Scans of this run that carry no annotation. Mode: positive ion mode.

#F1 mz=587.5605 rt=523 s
- > 50 %: 184.8885 / 299.1363
- 20–50 %: 117.0878 / 165.0889 / 198.8574 / 218.9198 / 226.1410 / 248.8600 / 265.0504 / 282.8277 / 296.8009 / 312.8587 / 343.1650 / 352.8084 / 373.1753 / 390.8407 / 408.9236 / 463.4429 / 566.5613 / 576.8775 / 584.4414 / 585.4428

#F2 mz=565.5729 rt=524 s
- > 50 %: 282.2799 / 310.3125 / 565.5681
- 20–50 %: 299.3032 / 309.3300 / 311.3166 / 327.3362
- 5–20 %: 128.9547 / 140.0694 / 186.1279 / 226.9510 / 240.2682 / 281.2978 / 283.2753 / 284.2944 / 285.8188 / 302.9490 / 327.2726 / 363.8142 / 445.2815 / 458.3148 / 563.3815

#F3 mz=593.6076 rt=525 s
- > 50 %: 310.3119 / 311.3144 / 593.6064
- 20–50 %: 327.3400 / 590.4023 / 590.7427
- 5–20 %: 181.1284 / 264.2678 / 265.2763 / 294.9451 / 312.2416 / 312.3301 / 328.3306 / 337.2158 / 388.8584 / 396.2733 / 478.7562 / 576.5834 / 577.5891 / 590.0609 / 590.5554 / 591.0682

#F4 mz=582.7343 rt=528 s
- > 50 %: 109.0665 / 175.1414 / 245.2185 / 247.8371 / 263.2373 / 264.2435 / 326.7987 / 349.1374 / 458.8194
- 20–50 %: 83.0850 / 91.0524 / 111.0783 / 177.1211 / 227.9480 / 267.1797 / 282.2571 / 282.2795 / 299.1576 / 302.2017 / 311.7676 / 352.7990 / 538.5650

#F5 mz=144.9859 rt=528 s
- > 50 %: 121.9663
- 20–50 %: 144.9831
- 5–20 %: 131.9621
- ≤ 5 %: 132.9655

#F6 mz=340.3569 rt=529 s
- > 50 %: 340.3585
- 5–20 %: 80.9485 / 86.0577 / 102.0907 / 162.9039 / 186.9816 / 214.0914 / 295.1959 / 310.2626 / 338.1028 / 338.3462
- ≤ 5 %: 111.1087 / 237.1265 / 294.1041 / 338.3878 / 338.7292

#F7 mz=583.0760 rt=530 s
- > 50 %: 83.0862 / 117.0900 / 175.1362 / 190.9084 / 282.2808 / 284.8170
- 20–50 %: 80.9446 / 81.0326 / 109.0955 / 186.1249 / 190.0198 / 244.1649 / 263.2337 / 283.2607 / 298.2763 / 311.3008 / 369.8001 / 375.3562 / 443.3364 / 444.7649 / 481.2047 / 580.8873

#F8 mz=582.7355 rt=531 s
- > 50 %: 80.9483 / 247.8293 / 496.8253
- 20–50 %: 90.9736 / 117.0925 / 157.1094 / 175.1259 / 184.8917 / 215.1463 / 226.9532 / 233.1735 / 243.9395 / 248.8632 / 264.2395 / 281.2460 / 282.2903 / 283.2561 / 284.8248 / 331.2332 / 362.7789 / 496.3287 / 545.1319

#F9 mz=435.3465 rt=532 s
- > 50 %: 435.3437
- 20–50 %: 184.8905 / 320.8693
- 5–20 %: 150.9433 / 166.0859 / 168.0712 / 172.1194 / 191.9031 / 250.8902 / 265.1803 / 374.0930 / 387.0478
- ≤ 5 %: 140.9549 / 202.8985 / 206.8716 / 226.9514 / 227.9571 / 268.9893 / 284.1050 / 288.2732 / 326.0421 / 389.8116

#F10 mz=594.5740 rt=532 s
- > 50 %: 310.3119
- 20–50 %: 236.2365 / 264.2666 / 311.3135 / 576.5762
- 5–20 %: 80.9525 / 184.8881 / 224.2385 / 265.2772 / 282.2800 / 283.2778 / 309.3238 / 312.3292 / 327.3338 / 327.6714 / 339.3509 / 352.8003 / 577.5684 / 590.7322 / 591.0622 / 591.4015 / 592.0861

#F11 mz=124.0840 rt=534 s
- > 50 %: 124.0865
- ≤ 5 %: 83.0586 / 115.9593 / 116.9744 / 122.0699

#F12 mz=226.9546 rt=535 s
- > 50 %: 90.9753
- 20–50 %: 117.9803
- 5–20 %: 127.9576 / 133.9701 / 158.9535 / 161.9689 / 163.9695 / 174.0826 / 179.9781 / 184.1678 / 200.9046

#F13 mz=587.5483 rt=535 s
- > 50 %: 587.5494

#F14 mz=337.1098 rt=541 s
- > 50 %: 117.9618 / 169.0351 / 220.8832 / 300.7702 / 322.2713

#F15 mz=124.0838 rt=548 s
- > 50 %: 124.0871
- ≤ 5 %: 83.0535 / 115.9583 / 116.9731

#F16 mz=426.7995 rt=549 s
- > 50 %: 90.9762
- 20–50 %: 165.0916
- 5–20 %: 84.0914 / 120.9883 / 133.0976 / 151.0768 / 162.9976 / 163.0961 / 166.0983 / 188.9079 / 190.9039 / 191.8981 / 203.1078 / 210.0220 / 284.8169 / 310.8319 / 317.2619 / 321.8607 / 372.1903 / 380.1784 / 424.4820 / 425.2908

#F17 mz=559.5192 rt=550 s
- > 50 %: 559.5188
- 5–20 %: 90.9741 / 158.9605 / 184.8931 / 226.9507 / 282.2825 / 284.8138 / 326.8794 / 342.7675 / 344.7760 / 352.8069
- ≤ 5 %: 190.0116 / 242.8555 / 269.8203 / 280.2486 / 302.8270 / 324.8221 / 326.9579 / 343.7726 / 514.7161 / 518.9944 / 557.3682

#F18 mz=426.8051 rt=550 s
- > 50 %: 90.9760
- 20–50 %: 184.8879
- 5–20 %: 80.9500 / 90.9470 / 141.1527 / 149.0978 / 158.9681 / 165.0925 / 174.1494 / 190.8997 / 190.9706 / 191.9091 / 208.9209 / 219.1349 / 226.9538 / 244.8424 / 358.0955 / 379.2747 / 411.3781 / 424.1848 / 425.2122 / 425.2780

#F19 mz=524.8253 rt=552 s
- > 50 %: 190.9021 / 522.5981
- 5–20 %: 90.9775 / 133.0852 / 158.9604 / 184.8885 / 188.9071 / 191.9095 / 208.9209 / 209.9171 / 216.9182 / 252.8812 / 287.2672 / 298.3412 / 320.8663 / 321.8727 / 356.8834 / 360.2088 / 454.8934 / 456.8409 / 515.4153 / 522.4072

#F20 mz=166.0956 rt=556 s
- > 50 %: 124.0867 / 166.0983
- 5–20 %: 80.9465 / 120.0851 / 123.0845 / 125.0884 / 135.0905 / 138.0912 / 148.0881

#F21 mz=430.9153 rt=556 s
- > 50 %: 226.9514
- 20–50 %: 158.9649
- 5–20 %: 80.9468 / 90.9740 / 125.1035 / 158.9276 / 159.9728 / 164.9007 / 165.1013 / 169.0359 / 176.0867 / 184.8925 / 195.9543 / 217.1295 / 296.8957 / 314.9426 / 320.8615 / 357.2715 / 362.9968 / 370.9567 / 428.3088 / 429.3196

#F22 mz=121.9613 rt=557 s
- > 50 %: 121.9652
- 5–20 %: 82.0528

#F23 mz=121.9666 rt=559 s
- > 50 %: 121.9676
- 5–20 %: 82.0702 / 83.0540 / 94.0688

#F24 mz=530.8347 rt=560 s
- > 50 %: 226.9513
- 20–50 %: 90.9756 / 158.9658
- 5–20 %: 135.0017 / 191.9090 / 274.8939 / 284.8167 / 294.9400 / 388.9348 / 487.8241
- ≤ 5 %: 80.9417 / 107.0531 / 190.8986 / 192.0764 / 192.9030 / 207.1754 / 242.8457 / 294.0107 / 346.7989 / 416.9412 / 420.8135 / 445.0099

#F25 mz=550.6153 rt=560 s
- > 50 %: 298.3482
- 20–50 %: 80.9459 / 90.9751 / 128.0675 / 148.9348 / 188.9621 / 191.0743 / 216.9146 / 231.0638 / 262.1357 / 284.9060 / 317.1193
- 5–20 %: 82.9452 / 158.9642 / 213.0415 / 226.9299 / 298.2563 / 299.3522 / 310.9863 / 346.7927 / 349.0224 / 502.3083

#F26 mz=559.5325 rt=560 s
- > 50 %: 158.9652 / 538.5173
- 20–50 %: 90.9744 / 176.9754 / 226.9532 / 252.9668 / 254.2833 / 539.5231 / 556.5207 / 557.5166
- 5–20 %: 83.0848 / 255.2565 / 285.2898 / 296.8918 / 312.9174 / 320.0749 / 345.1422 / 355.9131 / 527.5245 / 544.4960 / 544.5389 / 557.5626

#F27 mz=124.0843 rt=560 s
- > 50 %: 124.0872
- ≤ 5 %: 83.0582 / 84.0398 / 84.0806 / 107.0590 / 115.9640 / 116.9632 / 122.0594

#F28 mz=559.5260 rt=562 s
- > 50 %: 90.9744 / 158.9603 / 226.9527 / 264.2727 / 282.2743 / 538.5168 / 556.5279
- 20–50 %: 82.9456 / 242.2291 / 269.0027 / 314.8228 / 378.8886 / 399.1754 / 544.4278 / 544.4715 / 544.5239 / 557.5461
- 5–20 %: 287.0223 / 300.3055 / 352.9099 / 352.9488 / 457.3789

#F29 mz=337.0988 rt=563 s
- > 50 %: 90.9785 / 168.9900 / 200.9511 / 235.1340 / 268.9967
- 20–50 %: 115.9609 / 128.1094 / 135.0021 / 185.8919 / 201.0940 / 203.0722 / 213.2096 / 252.8743 / 269.0439 / 277.1369 / 291.8871 / 302.0929 / 335.2202

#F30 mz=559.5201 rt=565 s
- > 50 %: 559.5211
- 5–20 %: 158.9639 / 226.9483
- ≤ 5 %: 90.9750 / 159.9665 / 184.8869 / 209.9167 / 216.9503 / 218.9242 / 262.2567 / 264.2380 / 264.2633 / 265.2721 / 282.2819 / 354.9014 / 429.2873 / 487.9460 / 490.7800 / 492.1029 / 508.3699 / 538.5170 / 557.3654

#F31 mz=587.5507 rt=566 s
- > 50 %: 587.5499
- ≤ 5 %: 80.9467 / 101.0584 / 158.9661 / 190.9021 / 195.1750 / 216.9292 / 226.9503 / 284.8162 / 352.8074 / 352.9022 / 354.9036 / 416.9876 / 420.7989 / 420.8913 / 570.5303 / 584.0576 / 584.4152 / 584.7146 / 584.8983 / 585.0447

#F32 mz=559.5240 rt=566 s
- > 50 %: 559.5182
- 5–20 %: 158.9636 / 226.9526
- ≤ 5 %: 90.9774 / 104.0091 / 177.0535 / 184.8911 / 191.1059 / 216.9231 / 217.0264 / 256.9614 / 265.2691 / 320.8679 / 326.8849 / 354.8091 / 372.9819 / 388.8893 / 416.9815 / 420.7944 / 514.0536 / 539.5329 / 557.4974

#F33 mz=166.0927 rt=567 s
- > 50 %: 124.0876
- 20–50 %: 125.0864 / 148.0878 / 149.0830
- 5–20 %: 121.9723 / 126.0712 / 149.0648

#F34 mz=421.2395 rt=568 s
- > 50 %: 80.9489 / 90.9777 / 148.9846 / 216.9175 / 226.9507 / 284.8088 / 291.1686 / 321.1476 / 354.9745 / 419.2694
- 20–50 %: 123.0886 / 124.0356 / 124.0852 / 128.9416 / 181.0802 / 221.0608 / 251.1259 / 293.1281 / 363.2021 / 419.1115 / 419.3339 / 419.4432

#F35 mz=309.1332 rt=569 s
- > 50 %: 309.1303
- 5–20 %: 90.9756 / 213.1000 / 223.0941
- ≤ 5 %: 81.0677 / 207.1584 / 307.1550

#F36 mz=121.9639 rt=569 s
- > 50 %: 121.9647
- 5–20 %: 119.9742

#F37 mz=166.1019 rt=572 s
- > 50 %: 124.0860
- 5–20 %: 107.0621 / 110.1013 / 125.0697 / 125.0862 / 149.0248

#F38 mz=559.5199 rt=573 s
- > 50 %: 559.5184
- 5–20 %: 226.9505
- ≤ 5 %: 90.9765 / 117.9588 / 158.9653 / 190.9014 / 207.1390 / 231.0631 / 287.9591 / 302.8058 / 311.2881 / 322.9768 / 323.1625 / 326.8771 / 352.8033 / 421.0325 / 421.7886 / 424.9549 / 488.7162 / 516.3269 / 520.9843 / 557.4566

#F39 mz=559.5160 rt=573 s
- > 50 %: 559.5195
- 5–20 %: 158.9640 / 226.9539
- ≤ 5 %: 80.9466 / 82.9390 / 140.0682 / 147.0054 / 188.9036 / 211.0961 / 216.9229 / 221.9620 / 258.8831 / 281.2932 / 282.2956 / 288.9738 / 362.9261 / 363.9418 / 436.9356 / 510.7584 / 513.3646 / 516.3342 / 550.8124

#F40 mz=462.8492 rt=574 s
- > 50 %: 90.9761 / 226.9518
- 20–50 %: 158.9630
- 5–20 %: 177.0518 / 227.9538 / 329.1576
- ≤ 5 %: 123.0088 / 148.0086 / 160.9656 / 179.9825 / 223.8807 / 226.9061 / 273.1310 / 292.9566 / 296.9727 / 325.2099 / 327.8805 / 329.9689 / 344.9861 / 395.1795 / 395.2337 / 460.1805

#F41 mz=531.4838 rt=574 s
- > 50 %: 226.9522 / 531.4854
- 20–50 %: 158.9640
- 5–20 %: 90.9750 / 226.9213 / 258.9234 / 353.8209
- ≤ 5 %: 90.9559 / 140.0789 / 200.9560 / 227.9599 / 279.7878 / 282.8317 / 288.8300 / 296.9138 / 362.9292 / 363.1642 / 365.2040 / 448.2537 / 488.1728 / 529.2692 / 529.4131

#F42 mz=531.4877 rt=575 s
- > 50 %: 531.4860
- 20–50 %: 226.9536
- 5–20 %: 90.9764 / 158.9624
- ≤ 5 %: 91.9824 / 132.9848 / 140.0677 / 175.1511 / 194.0440 / 226.9134 / 227.9547 / 228.9555 / 236.9001 / 258.9633 / 263.2364 / 294.8752 / 316.1288 / 343.7320 / 352.8067 / 415.1480 / 432.3384 / 529.3777

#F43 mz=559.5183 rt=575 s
- > 50 %: 559.5170
- 5–20 %: 226.9532
- ≤ 5 %: 90.9730 / 147.0152 / 158.9660 / 165.1128 / 243.8902 / 284.7964 / 299.1425 / 299.3046 / 313.2797 / 326.8759 / 352.9019 / 500.4177 / 515.3170 / 515.6683 / 520.3251 / 536.6622 / 542.2689 / 544.4858 / 557.3305 / 557.5551

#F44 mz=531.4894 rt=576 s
- > 50 %: 531.4878
- 20–50 %: 226.9514
- 5–20 %: 158.9640
- ≤ 5 %: 90.9761 / 104.0094 / 158.8434 / 172.9252 / 200.9485 / 204.0689 / 227.9539 / 228.9580 / 241.9778 / 326.8689 / 362.9346 / 397.2001 / 447.5176 / 484.1922 / 529.3793

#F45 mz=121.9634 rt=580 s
- > 50 %: 121.9650
- 5–20 %: 120.9648 / 121.0335 / 122.0717 / 122.1021

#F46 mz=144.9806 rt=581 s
- > 50 %: 121.9661
- 20–50 %: 144.9819
- 5–20 %: 131.9615
- ≤ 5 %: 122.9690 / 123.9619

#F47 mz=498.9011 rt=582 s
- > 50 %: 158.9639 / 226.9512
- 20–50 %: 90.9767 / 362.9319
- 5–20 %: 129.9839 / 151.1310 / 160.9668 / 184.8937 / 198.9807 / 216.9204 / 266.9532 / 272.9706 / 295.9414 / 329.1737 / 360.9177 / 388.8449 / 399.2545 / 408.4630 / 495.5874 / 496.3129 / 496.8161 / 497.3674

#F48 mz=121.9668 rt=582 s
- > 50 %: 121.9647
- ≤ 5 %: 98.9516

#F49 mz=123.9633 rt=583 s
- > 50 %: 123.9628
- 20–50 %: 83.0542
- 5–20 %: 107.0459 / 116.9709

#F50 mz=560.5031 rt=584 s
- > 50 %: 560.5106
- 5–20 %: 90.9772 / 158.9645 / 226.9517
- ≤ 5 %: 91.9723 / 135.0041 / 152.0007 / 165.1273 / 179.1798 / 187.0358 / 227.9500 / 264.2698 / 310.3147 / 324.8977 / 336.9334 / 352.9042 / 355.7492 / 395.1072 / 487.9105 / 495.0916 / 515.2949 / 547.9160

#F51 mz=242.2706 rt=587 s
- > 50 %: 90.9773
- 20–50 %: 99.1165 / 113.1380 / 115.9487 / 130.0572 / 133.9769 / 135.9928 / 175.0306 / 175.9517 / 200.1364 / 213.1273 / 225.1984

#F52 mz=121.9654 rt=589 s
- > 50 %: 121.9652
- 5–20 %: 109.5163

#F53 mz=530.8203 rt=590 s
- > 50 %: 226.9537
- 20–50 %: 90.9770 / 158.9635
- 5–20 %: 200.9482 / 362.9280
- ≤ 5 %: 90.9278 / 106.9641 / 147.0695 / 227.9530 / 242.8417 / 262.0154 / 278.9830 / 282.8216 / 294.9337 / 315.9649 / 329.2510 / 348.9865 / 371.2101 / 394.8777 / 459.2750 / 463.2524 / 488.9360

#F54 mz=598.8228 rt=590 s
- > 50 %: 226.9548
- 20–50 %: 158.9617 / 362.9261 / 596.5939
- 5–20 %: 90.9755 / 111.1168 / 193.1842 / 200.9551 / 226.9260 / 227.9552 / 228.9569 / 239.1553 / 257.9215 / 294.9469 / 311.2950 / 312.3272 / 330.3345 / 340.3597 / 394.8905 / 394.9767 / 436.8120 / 538.3432

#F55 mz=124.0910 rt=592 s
- > 50 %: 83.0579

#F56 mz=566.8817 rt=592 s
- > 50 %: 226.9514 / 282.2785 / 310.3108 / 362.9235
- 20–50 %: 158.9615 / 264.2701 / 283.2811 / 311.3130 / 327.3381 / 430.9118
- 5–20 %: 90.9748 / 106.9894 / 227.9512 / 247.2049 / 265.2738 / 282.2216 / 299.2940 / 309.3260 / 311.3008 / 312.3130 / 431.9121 / 530.9572

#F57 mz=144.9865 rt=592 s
- > 50 %: 121.9655
- 5–20 %: 131.9609
- ≤ 5 %: 123.9647

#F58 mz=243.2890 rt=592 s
- > 50 %: 107.9672 / 243.2887
- 5–20 %: 85.0954 / 90.9721 / 130.0399 / 158.9591 / 184.8931 / 198.0844 / 216.9934 / 241.2782

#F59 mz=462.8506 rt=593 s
- > 50 %: 90.9767 / 158.9623 / 226.9525
- 5–20 %: 106.9641 / 120.9856 / 127.0377 / 147.0151 / 191.0760 / 200.9478 / 225.9931 / 227.9598 / 231.0170 / 290.9327 / 346.7778 / 416.9481 / 442.7719 / 460.4727
- ≤ 5 %: 146.9096 / 160.9786 / 208.9113 / 211.0332 / 326.8851

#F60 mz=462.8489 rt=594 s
- > 50 %: 90.9755 / 158.9634 / 226.9522
- 5–20 %: 158.9325 / 189.0503 / 227.9534 / 263.9504 / 326.9488 / 461.2750
- ≤ 5 %: 190.9021 / 208.8819 / 218.0292 / 226.9012 / 231.0098 / 233.7592 / 257.8810 / 258.9602 / 294.9378 / 328.9181 / 365.2010 / 417.9823 / 437.0037

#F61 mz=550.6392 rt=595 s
- > 50 %: 298.3484
- 20–50 %: 296.3374
- 5–20 %: 106.9640 / 174.9521 / 198.0820 / 200.9465 / 230.9851 / 243.9380 / 264.2645 / 286.2497 / 297.3347 / 298.3154 / 299.3517 / 310.9567 / 482.9710 / 484.0231 / 495.5536 / 504.9549 / 509.3058 / 509.5154 / 509.9771 / 516.5172

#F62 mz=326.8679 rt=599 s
- > 50 %: 90.9762
- 20–50 %: 158.9642
- 5–20 %: 261.8900
- ≤ 5 %: 90.9469 / 91.9791 / 95.0863 / 159.0743 / 175.0858 / 176.9776 / 188.9498 / 190.9636 / 193.9582 / 210.1472 / 259.1235 / 263.8865 / 283.8912 / 286.9746 / 298.2248 / 302.9210 / 304.9980

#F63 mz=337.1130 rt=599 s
- > 50 %: 268.9964 / 296.1708 / 335.2245
- 20–50 %: 165.1051 / 184.0672 / 184.8840 / 196.9830 / 202.9912 / 277.1365 / 335.1147 / 335.1891

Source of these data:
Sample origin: Homo sapiens
Instrument: impact
Preparation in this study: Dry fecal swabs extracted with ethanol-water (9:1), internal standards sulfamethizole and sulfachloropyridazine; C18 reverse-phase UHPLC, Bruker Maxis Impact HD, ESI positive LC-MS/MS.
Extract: ethanol-water (9:1)
Method: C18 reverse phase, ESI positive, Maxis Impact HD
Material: feces
Time: day 12
Clinical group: healthy
Title: Malawi Legume Study
Keywords: Stool, metabolomics
MassIVE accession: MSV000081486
